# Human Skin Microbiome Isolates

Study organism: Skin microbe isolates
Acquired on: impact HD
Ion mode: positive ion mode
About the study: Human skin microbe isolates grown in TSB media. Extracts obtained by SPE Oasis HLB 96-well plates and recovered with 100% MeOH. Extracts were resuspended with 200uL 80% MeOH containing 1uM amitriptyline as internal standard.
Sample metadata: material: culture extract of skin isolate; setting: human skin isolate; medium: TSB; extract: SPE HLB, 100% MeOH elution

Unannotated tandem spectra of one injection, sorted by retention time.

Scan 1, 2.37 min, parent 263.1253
70.032 67
84.050 41
86.065 26
91.024 19
93.040 16
103.026 139
110.044 17
116.044 215
118.039 13
120.055 999
121.058 82
129.078 20
135.068 13
146.073 140
147.078 12
169.112 27
192.084 51
209.111 18

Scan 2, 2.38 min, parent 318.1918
70.032 29
72.048 117
84.051 17
86.066 49
87.025 40
96.051 14
110.044 15
114.064 148
116.045 18
120.055 24
127.062 35
129.078 23
132.078 17
159.091 999
160.094 51
173.107 31
187.088 23
231.154 12

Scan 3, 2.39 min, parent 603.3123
70.032 53
129.077 41
130.025 28
136.051 87
147.053 160
155.059 27
169.113 129
197.110 189
227.087 51
233.114 70
244.114 999
245.117 150
261.110 59
342.172 26
360.183 42
407.186 100
504.242 57
603.313 222

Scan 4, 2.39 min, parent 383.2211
70.032 412
120.054 126
127.061 502
129.077 168
130.025 104
147.090 100
155.059 689
167.061 171
183.129 218
195.059 130
196.042 101
217.117 102
229.139 999
230.142 114
244.151 254
272.122 204
286.164 356
315.168 107

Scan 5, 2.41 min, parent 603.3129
70.032 50
129.077 31
136.051 88
147.054 157
155.059 30
169.113 139
197.110 191
198.112 31
227.087 57
233.113 68
244.114 999
245.117 142
261.110 55
342.173 26
360.184 45
407.186 99
504.241 56
603.312 234

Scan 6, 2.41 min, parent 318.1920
70.032 99
72.048 127
84.050 29
86.066 77
87.024 40
110.044 34
114.064 157
116.044 20
120.054 46
127.062 106
129.077 41
132.077 16
155.060 27
159.091 999
160.095 64
173.109 25
187.089 26
263.125 35

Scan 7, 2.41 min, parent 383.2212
70.032 620
84.014 187
110.044 209
120.054 188
127.061 615
129.077 328
147.090 316
155.059 746
167.060 494
178.030 192
183.130 203
195.058 405
196.042 269
217.116 346
229.139 999
244.151 784
272.123 306
286.163 297

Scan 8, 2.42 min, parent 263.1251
70.032 81
84.049 25
86.030 16
86.065 11
91.024 20
93.040 23
103.026 154
110.043 14
116.044 208
120.054 999
121.058 80
129.076 15
135.067 11
170.049 14
170.077 14
187.103 14

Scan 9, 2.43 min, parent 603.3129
70.032 51
130.025 29
136.051 94
147.053 166
155.060 25
169.113 132
197.110 190
198.113 30
227.087 56
233.113 72
244.115 999
245.118 135
261.110 60
360.183 43
407.187 99
408.189 28
504.242 51
603.313 217

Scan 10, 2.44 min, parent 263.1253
68.016 15
70.032 79
84.050 16
86.029 28
91.024 17
93.041 19
103.026 137
110.045 16
114.028 15
116.044 177
120.055 999
121.058 66
129.077 13
160.090 35
170.049 48
170.076 26
187.103 39
215.101 23

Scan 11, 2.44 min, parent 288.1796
70.032 217
72.048 344
84.050 190
86.065 268
98.068 81
110.044 171
120.055 133
129.077 999
130.041 82
130.077 65
132.076 71
143.058 83
156.056 85
158.070 93
162.033 105
170.076 132
175.099 109
241.083 75

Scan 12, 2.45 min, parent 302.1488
70.032 715
72.048 229
84.013 306
84.050 123
86.065 123
110.044 101
115.060 109
129.077 181
130.025 557
136.051 956
147.054 409
169.112 946
170.116 125
197.110 999
227.086 482
233.113 790
244.115 585
261.110 270

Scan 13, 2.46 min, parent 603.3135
70.032 49
130.025 29
136.051 90
147.054 170
169.113 135
197.110 192
198.112 30
227.087 52
233.113 69
244.115 999
245.118 134
261.110 57
342.172 22
360.184 44
407.186 95
408.190 23
504.242 55
603.313 220

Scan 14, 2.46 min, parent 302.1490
70.032 776
72.048 214
84.014 266
98.031 113
115.059 113
129.077 119
130.025 547
136.051 953
137.051 103
147.053 443
159.070 97
169.113 940
197.110 999
198.112 115
227.087 380
233.113 805
244.114 574
261.110 289

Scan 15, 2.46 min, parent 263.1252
68.016 16
70.032 72
84.050 20
86.029 37
91.024 26
93.041 19
103.026 132
104.029 14
110.044 14
114.028 14
116.044 161
120.055 999
121.058 71
160.090 35
170.048 69
170.075 44
187.104 36
215.102 19

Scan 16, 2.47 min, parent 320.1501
70.032 575
72.047 255
84.050 158
86.066 226
110.044 243
114.065 141
120.055 202
127.061 888
129.078 145
136.052 92
155.059 420
158.071 91
159.091 999
169.112 136
175.098 185
188.051 76
208.080 78
263.126 266

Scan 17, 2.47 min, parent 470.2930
70.032 235
86.066 185
127.062 108
129.077 164
130.025 185
147.053 587
155.059 169
169.113 124
171.056 96
183.130 999
184.133 118
189.068 91
211.127 654
212.129 113
260.147 258
357.205 438
358.207 95
470.293 206

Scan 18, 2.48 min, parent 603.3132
70.032 64
127.061 31
130.025 33
136.051 103
147.053 187
155.059 35
169.113 140
171.055 37
197.110 202
227.087 63
233.113 78
244.115 999
245.118 147
261.110 59
360.184 43
407.187 81
504.243 50
603.313 193

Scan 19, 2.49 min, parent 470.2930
70.032 214
86.066 175
127.061 104
129.077 166
130.025 168
147.053 534
155.059 128
169.113 98
171.056 93
183.130 999
184.133 131
189.068 128
211.127 646
212.129 102
260.147 264
357.204 420
358.208 89
470.292 183

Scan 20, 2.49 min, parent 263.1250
68.016 22
70.032 95
84.050 17
86.029 40
91.024 23
93.040 14
103.026 127
110.043 12
114.028 16
116.044 176
120.054 999
121.058 77
129.076 14
160.090 54
170.048 80
170.075 45
187.104 55
215.101 25

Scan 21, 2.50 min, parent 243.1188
70.032 88
84.013 999
84.049 103
86.066 939
97.011 99
105.042 91
120.055 138
123.000 134
132.077 215
139.033 164
166.048 151
167.032 139
171.070 88
182.064 350
184.060 91
197.109 148
199.071 121
227.068 651

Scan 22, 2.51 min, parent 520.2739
70.032 217
86.066 165
101.042 126
129.077 129
136.052 141
155.059 120
171.056 100
182.062 270
183.130 999
184.134 129
211.127 332
242.135 144
247.093 288
292.117 748
293.103 545
294.105 104
310.129 221
339.193 198

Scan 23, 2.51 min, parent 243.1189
84.013 999
86.066 955
96.982 112
97.011 103
105.041 102
120.054 133
123.001 211
132.077 364
139.033 135
151.064 70
166.046 158
167.031 140
182.064 328
184.060 123
197.110 108
199.072 166
209.057 94
227.069 914

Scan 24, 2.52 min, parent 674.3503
70.032 31
127.061 19
143.095 23
147.053 99
155.059 23
171.092 27
189.069 21
227.087 39
233.113 129
234.116 21
244.115 999
245.117 135
261.110 80
268.152 57
407.187 50
504.242 196
505.246 68
674.349 21

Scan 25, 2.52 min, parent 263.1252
70.032 97
84.050 26
86.030 40
91.025 31
93.040 21
103.026 156
107.022 54
114.028 39
116.044 176
119.023 26
120.055 999
121.058 67
136.051 101
160.090 23
170.048 116
170.076 32
187.103 26
190.104 38

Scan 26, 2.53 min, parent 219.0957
91.025 85
93.040 20
103.026 162
104.031 17
105.041 40
113.008 128
118.038 26
120.055 999
121.059 71
128.033 116
129.045 58
130.043 26
131.047 28
146.073 207
148.051 17
171.069 20
174.071 22
191.098 17

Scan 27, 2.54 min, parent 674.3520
70.032 32
130.025 15
143.094 23
147.054 107
171.093 24
227.087 39
233.113 133
234.116 21
244.115 999
245.118 134
246.120 14
261.110 80
262.113 14
268.153 51
407.187 46
504.242 194
505.245 63
674.350 18

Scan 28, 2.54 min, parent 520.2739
70.032 197
86.066 140
101.042 118
129.077 116
136.051 136
171.056 90
182.062 273
183.130 999
184.133 132
211.127 313
242.135 140
247.093 296
292.118 757
293.103 525
294.106 93
310.129 205
339.193 196
520.273 96

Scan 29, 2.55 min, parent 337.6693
70.032 238
72.048 138
84.014 47
115.060 36
129.077 34
130.025 273
136.052 168
143.094 643
144.098 61
147.054 532
148.057 35
171.092 95
227.087 220
233.113 435
234.116 62
244.114 999
245.118 119
261.110 147

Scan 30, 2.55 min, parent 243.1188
70.032 60
84.014 999
84.049 80
86.065 740
96.982 72
97.010 75
103.025 76
105.041 67
120.053 101
123.001 101
132.077 193
166.046 135
169.055 66
182.064 244
184.060 110
197.109 90
199.072 120
227.069 566

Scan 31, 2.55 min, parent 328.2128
70.032 422
72.047 69
84.050 76
86.066 105
91.025 48
110.044 64
116.044 48
120.055 94
129.078 90
132.078 34
136.052 205
169.113 205
183.130 176
197.108 52
215.122 240
229.139 999
230.143 99
231.151 36

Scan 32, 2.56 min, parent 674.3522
70.032 38
130.025 17
143.094 24
147.053 119
171.092 28
227.087 41
233.113 142
234.116 22
244.115 999
245.118 129
246.120 15
261.110 77
262.113 14
268.153 50
407.186 47
504.242 168
505.245 54
674.350 16

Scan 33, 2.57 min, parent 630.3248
147.053 167
169.113 124
183.130 133
197.110 239
211.127 156
217.102 393
244.115 999
245.117 161
294.170 106
310.202 93
312.181 279
318.156 202
391.191 110
411.254 340
412.258 95
627.371 266
628.374 115
630.324 277

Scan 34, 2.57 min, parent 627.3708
147.053 167
169.113 169
183.130 156
197.110 306
211.127 201
217.102 498
244.115 999
245.116 114
294.170 131
310.202 116
312.181 356
318.156 265
391.191 99
393.243 102
411.254 434
412.257 111
528.300 93
627.371 339

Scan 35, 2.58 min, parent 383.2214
70.032 197
86.066 80
116.044 65
127.061 939
128.065 61
143.094 22
155.059 999
156.062 83
169.112 58
171.092 25
173.072 33
183.129 62
215.122 680
216.125 48
240.155 51
255.121 22
268.153 47
272.147 169

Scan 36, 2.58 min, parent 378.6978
70.032 284
84.050 246
110.044 733
120.055 226
127.062 430
129.077 723
155.060 592
166.040 378
209.075 191
223.139 185
224.159 142
226.103 174
234.108 192
235.105 159
251.137 384
263.125 999
264.128 166
339.192 150

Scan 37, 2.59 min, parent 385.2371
70.032 257
86.066 109
116.044 44
127.061 832
128.064 60
143.095 35
155.059 768
156.063 66
169.113 94
171.092 44
183.129 29
215.122 999
216.125 123
226.138 30
255.120 37
268.152 28
272.148 238
273.150 27

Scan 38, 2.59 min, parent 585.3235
70.032 130
101.042 149
115.060 123
148.038 178
169.113 216
197.110 316
198.107 224
214.138 115
226.103 999
227.105 135
325.177 262
339.194 300
371.185 158
438.266 136
469.226 131
486.252 562
487.255 171
585.323 493

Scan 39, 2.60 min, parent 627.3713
70.032 198
129.077 220
147.053 194
155.059 268
169.113 322
171.056 270
183.130 344
197.110 596
211.127 390
217.102 902
244.114 999
294.169 222
310.202 221
312.181 635
318.156 463
393.242 200
411.253 771
627.370 559

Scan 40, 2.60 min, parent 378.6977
70.032 220
84.050 268
110.044 699
120.055 193
127.062 120
129.077 713
155.059 159
166.040 353
223.139 185
226.102 150
234.108 235
235.104 161
244.114 138
251.136 400
263.126 999
264.129 149
336.158 108
339.193 125

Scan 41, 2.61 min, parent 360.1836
70.032 672
86.066 65
98.031 83
115.060 77
116.044 449
120.055 650
129.077 67
155.059 67
169.055 425
183.130 73
197.052 76
217.116 913
218.121 122
245.113 96
247.097 135
263.125 999
264.129 139
360.182 87

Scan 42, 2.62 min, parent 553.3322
70.032 52
130.025 37
136.051 17
147.053 193
169.113 34
183.130 148
184.133 19
197.110 28
211.127 239
212.130 37
227.087 58
244.114 999
245.116 148
292.190 20
310.202 40
343.189 34
440.245 21
553.333 122

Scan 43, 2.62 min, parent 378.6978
70.032 189
84.050 219
110.044 653
120.055 156
129.077 726
166.040 364
221.123 100
223.139 160
226.103 142
234.109 188
235.105 134
244.114 134
251.136 394
263.126 999
264.129 158
336.158 95
339.193 104
364.165 99

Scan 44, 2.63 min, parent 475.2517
70.032 271
86.029 110
86.066 200
116.044 246
129.077 138
136.051 519
169.113 540
189.068 677
197.110 582
198.113 90
233.113 999
234.116 171
261.110 483
262.112 85
279.122 311
360.183 123
376.179 174
475.251 99

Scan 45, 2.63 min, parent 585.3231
70.032 368
127.061 390
129.077 416
155.060 557
171.056 999
183.130 307
189.068 338
197.110 315
226.103 929
227.088 350
242.134 322
244.115 307
270.132 434
341.173 372
344.172 397
416.208 541
486.251 300
585.324 323

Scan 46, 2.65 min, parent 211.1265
70.032 300
86.066 220
98.031 249
111.999 44
114.064 129
126.053 35
127.061 44
137.046 38
138.104 481
139.107 31
153.043 130
154.051 999
155.056 75
155.132 167
166.102 30
183.130 322
194.099 49
211.127 428

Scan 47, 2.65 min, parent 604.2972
70.032 313
116.044 248
129.077 240
136.051 614
155.059 331
169.113 830
171.056 350
183.129 237
197.110 707
227.087 965
233.113 781
261.110 999
326.161 910
360.183 418
441.229 265
489.230 780
490.234 250
604.297 500

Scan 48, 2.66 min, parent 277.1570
70.032 701
84.013 207
84.050 80
86.066 574
98.032 140
107.022 94
120.054 175
130.025 521
136.051 152
147.053 401
169.113 540
183.130 922
184.134 113
197.109 165
211.127 999
212.130 115
227.087 255
244.114 352

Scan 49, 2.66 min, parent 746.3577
70.032 68
129.077 81
147.090 72
217.117 463
218.121 63
226.139 153
244.151 748
245.114 56
245.154 93
259.061 131
292.118 66
356.119 89
475.197 79
488.284 136
682.358 617
683.360 261
684.363 59
746.356 999

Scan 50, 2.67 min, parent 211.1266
70.032 316
86.066 247
98.031 293
112.000 38
114.065 154
126.053 40
127.062 48
137.047 52
138.104 516
139.107 33
153.043 142
154.052 999
155.057 85
155.132 182
166.102 36
183.129 358
194.099 54
211.127 508

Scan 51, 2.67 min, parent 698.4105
171.092 94
183.130 371
199.090 95
211.127 501
217.102 631
218.105 80
268.153 230
294.170 211
312.181 999
313.185 184
318.156 423
383.222 174
482.294 261
483.297 84
486.253 83
510.290 80
528.300 529
529.303 167

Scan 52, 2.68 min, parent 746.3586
70.032 350
127.061 394
129.077 463
155.059 569
171.056 501
189.068 347
217.116 488
226.103 373
226.140 350
242.100 264
244.114 356
244.151 803
284.112 252
682.358 614
683.360 266
743.402 714
744.391 397
746.359 999

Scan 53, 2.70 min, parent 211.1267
70.032 813
72.012 150
86.065 167
98.031 263
114.064 603
127.062 93
138.104 819
139.107 64
153.044 136
154.051 904
155.056 71
155.132 155
166.102 195
167.039 108
183.130 397
185.051 78
194.099 148
211.127 999

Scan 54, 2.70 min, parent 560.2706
70.032 77
120.055 145
141.079 254
142.082 24
148.038 20
169.077 398
170.080 46
183.130 19
217.117 79
227.088 20
245.099 999
246.102 139
298.143 40
316.155 85
392.175 98
393.179 27
489.231 27
560.270 100

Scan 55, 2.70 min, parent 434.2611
70.032 159
86.066 120
120.055 95
129.077 261
130.025 152
147.053 407
169.113 192
175.099 112
181.077 144
197.110 112
209.074 112
216.118 168
227.088 150
244.114 999
245.117 134
315.192 126
369.239 117
428.259 304

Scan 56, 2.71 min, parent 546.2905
70.032 119
116.044 129
127.062 47
129.077 43
136.052 140
143.095 129
155.060 52
171.056 42
171.092 68
215.122 49
233.113 999
234.116 180
261.110 494
262.113 97
268.153 60
279.122 173
376.180 185
377.183 50

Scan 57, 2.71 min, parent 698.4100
70.032 392
120.055 285
127.061 617
129.077 482
155.059 999
169.112 284
171.056 667
183.130 608
189.068 441
211.127 619
217.102 569
226.103 890
244.115 398
312.182 789
318.156 299
339.194 341
486.252 648
528.299 429

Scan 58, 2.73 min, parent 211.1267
70.032 608
72.011 167
86.066 65
98.031 311
110.033 64
114.065 492
127.061 79
138.104 728
153.043 83
154.051 506
155.132 132
166.101 120
167.039 141
183.130 318
185.052 73
194.098 117
195.074 143
211.127 999

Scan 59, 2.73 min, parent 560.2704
70.032 119
86.066 46
115.060 55
120.055 191
129.078 75
141.079 274
155.059 61
169.077 383
170.079 48
171.056 77
183.130 50
217.117 83
244.114 56
245.099 999
246.103 144
316.155 70
392.175 87
560.271 78

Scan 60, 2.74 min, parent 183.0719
115.027 279
116.030 22
128.036 5
129.045 11
140.026 14
141.034 11
142.042 77
143.045 9
154.044 10
155.049 8
156.059 15
166.043 5
167.041 15
168.047 87
169.052 8
181.055 12
183.072 999

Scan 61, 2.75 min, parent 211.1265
70.032 545
72.011 114
86.066 90
98.031 456
114.064 411
127.061 103
138.104 713
139.107 54
153.043 72
154.051 466
155.133 102
166.102 63
167.040 77
167.133 55
183.130 320
194.099 72
195.072 59
211.127 999

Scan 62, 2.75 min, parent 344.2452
69.036 26
70.032 81
86.066 999
87.069 52
118.059 18
183.129 43
187.125 11
199.162 351
200.166 37
227.160 35
229.138 304
230.143 27
231.154 100
232.157 10

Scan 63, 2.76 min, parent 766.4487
129.077 418
155.060 111
169.113 203
197.110 215
268.153 163
286.164 111
399.254 328
422.234 88
465.242 96
479.258 87
511.285 109
536.316 87
564.312 219
568.308 168
635.352 152
763.446 111
764.433 588
766.448 999

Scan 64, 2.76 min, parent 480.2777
70.032 213
86.066 179
120.055 271
127.061 259
129.077 168
155.059 999
156.062 91
183.130 584
211.127 143
215.122 243
240.156 185
244.151 218
252.120 208
272.147 131
304.680 102
337.214 469
338.217 89
365.211 196

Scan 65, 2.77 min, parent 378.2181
70.032 224
84.050 89
120.055 999
121.058 105
127.061 179
129.077 195
130.061 114
147.090 228
155.059 606
183.130 321
226.139 156
240.156 135
244.151 927
245.154 140
252.120 170
304.681 237
337.215 394
365.211 206

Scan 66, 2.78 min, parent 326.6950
70.032 288
72.048 139
86.066 210
115.060 40
130.025 275
147.053 571
169.113 503
170.116 52
183.130 74
185.146 455
186.149 48
197.110 170
211.127 87
213.143 248
227.087 257
244.114 999
245.117 96
310.202 87

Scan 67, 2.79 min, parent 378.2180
70.032 222
84.050 96
120.055 999
121.058 95
127.061 176
129.077 223
147.090 202
155.059 635
183.130 367
217.117 97
226.139 148
240.156 136
244.151 893
245.153 116
252.120 205
304.681 175
337.214 351
365.209 160

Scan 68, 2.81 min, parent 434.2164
70.032 215
84.050 82
86.066 80
110.044 310
120.055 165
129.077 341
141.078 165
143.094 73
166.039 93
166.065 84
169.076 294
217.117 89
226.102 81
244.114 71
251.136 111
263.126 999
264.129 170
434.219 97

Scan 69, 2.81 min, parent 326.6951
70.032 430
72.048 137
86.065 386
116.043 96
128.082 409
129.078 132
130.025 292
147.053 649
169.113 628
183.130 237
185.145 501
197.110 153
211.127 231
213.143 256
227.087 235
244.115 999
245.118 110
324.218 246

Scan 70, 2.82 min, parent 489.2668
70.032 319
116.044 262
120.055 225
129.077 113
136.052 416
169.113 113
183.130 421
211.127 376
217.117 233
229.139 376
233.113 580
244.114 201
245.114 999
246.117 179
261.110 260
263.125 202
279.122 155
341.174 123

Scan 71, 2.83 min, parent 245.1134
70.032 140
98.031 59
103.026 68
112.000 26
120.055 566
121.058 43
125.045 34
126.053 30
131.025 40
137.047 31
148.052 37
153.043 132
154.051 999
155.055 65
172.092 197
173.095 24
217.117 85
245.114 108

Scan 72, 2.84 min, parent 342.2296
70.032 248
71.035 15
86.066 127
98.030 19
126.030 10
132.077 19
183.130 116
184.133 10
185.146 13
211.127 33
229.139 999
230.142 97
231.146 12
342.229 14

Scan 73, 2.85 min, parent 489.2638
70.032 163
116.044 147
120.055 209
129.077 74
136.051 253
154.051 58
169.113 56
183.130 73
197.110 42
217.117 130
226.139 69
227.087 85
229.139 771
230.142 83
233.113 108
235.129 88
245.114 999
246.117 163

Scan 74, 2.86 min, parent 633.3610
70.032 129
86.066 188
182.062 124
183.130 887
211.127 999
212.130 138
242.135 229
247.094 160
292.118 738
293.102 641
310.129 534
324.218 170
339.194 578
340.195 129
452.282 253
520.273 507
521.277 160
633.361 874
